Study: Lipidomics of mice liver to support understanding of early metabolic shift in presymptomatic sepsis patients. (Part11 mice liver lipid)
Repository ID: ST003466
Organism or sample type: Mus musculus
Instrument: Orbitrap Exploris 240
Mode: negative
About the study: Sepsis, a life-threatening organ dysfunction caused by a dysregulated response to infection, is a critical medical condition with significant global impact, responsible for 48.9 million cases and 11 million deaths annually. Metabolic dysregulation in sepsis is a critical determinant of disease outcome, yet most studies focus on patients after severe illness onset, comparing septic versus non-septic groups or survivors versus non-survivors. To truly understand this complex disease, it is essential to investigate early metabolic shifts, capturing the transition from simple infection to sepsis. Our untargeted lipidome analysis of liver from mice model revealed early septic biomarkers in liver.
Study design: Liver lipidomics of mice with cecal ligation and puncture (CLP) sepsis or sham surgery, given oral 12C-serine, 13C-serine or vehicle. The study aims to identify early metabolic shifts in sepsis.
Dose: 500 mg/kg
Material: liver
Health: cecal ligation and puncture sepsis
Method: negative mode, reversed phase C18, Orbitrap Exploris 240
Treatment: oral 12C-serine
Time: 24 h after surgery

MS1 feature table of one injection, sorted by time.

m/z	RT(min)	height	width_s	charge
502.137	15.21	8.2e4	7	-
873.611	15.21	6.5e4	6	1
223.028	15.24	2.2e5	5	-
1473.980	15.26	3.2e5	5	1
1495.964	15.28	6.7e4	5	1
1423.965	15.40	3.0e5	5	1
1445.947	15.41	1.1e5	5	1
223.028	15.42	1.6e5	5	-
1471.962	15.44	3.6e5	5	1
1475.995	15.47	9.7e4	7	1
1425.980	15.63	8.3e4	6	1
1451.996	15.65	2.5e5	5	1
1473.978	15.66	9.6e4	5	1
504.864	15.82	1.3e5	260	-
805.623	15.94	9.0e4	59	-
666.841	16.12	6.6e4	112	-
226.966	16.15	2.8e5	197	1
491.359	16.15	2.0e5	15	-
650.867	16.41	1.5e5	195	-
877.662	16.42	9.0e4	17	1
492.362	16.42	6.7e4	11	-
640.839	16.68	1.0e5	185	-
718.854	16.84	1.1e5	171	-
919.707	16.84	1.1e5	9	1
352.912	16.89	7.8e4	222	-
776.813	17.09	6.8e4	143	-
786.842	17.44	7.1e4	133	-
708.826	17.80	9.0e4	174	-
566.903	18.01	7.7e4	38	-
286.861	18.40	6.4e4	30	-
492.362	18.63	6.6e4	126	-
393.171	18.73	1.1e5	193	-
277.184	18.78	8.0e4	214	-
230.900	18.84	8.1e4	227	-
297.153	18.95	1.4e5	449	-
326.188	18.98	8.1e4	127	-
313.880	18.99	7.2e4	130	-
291.200	19.07	6.4e4	177	-
425.865	19.15	8.8e4	39	-
379.156	19.19	9.8e4	170	-
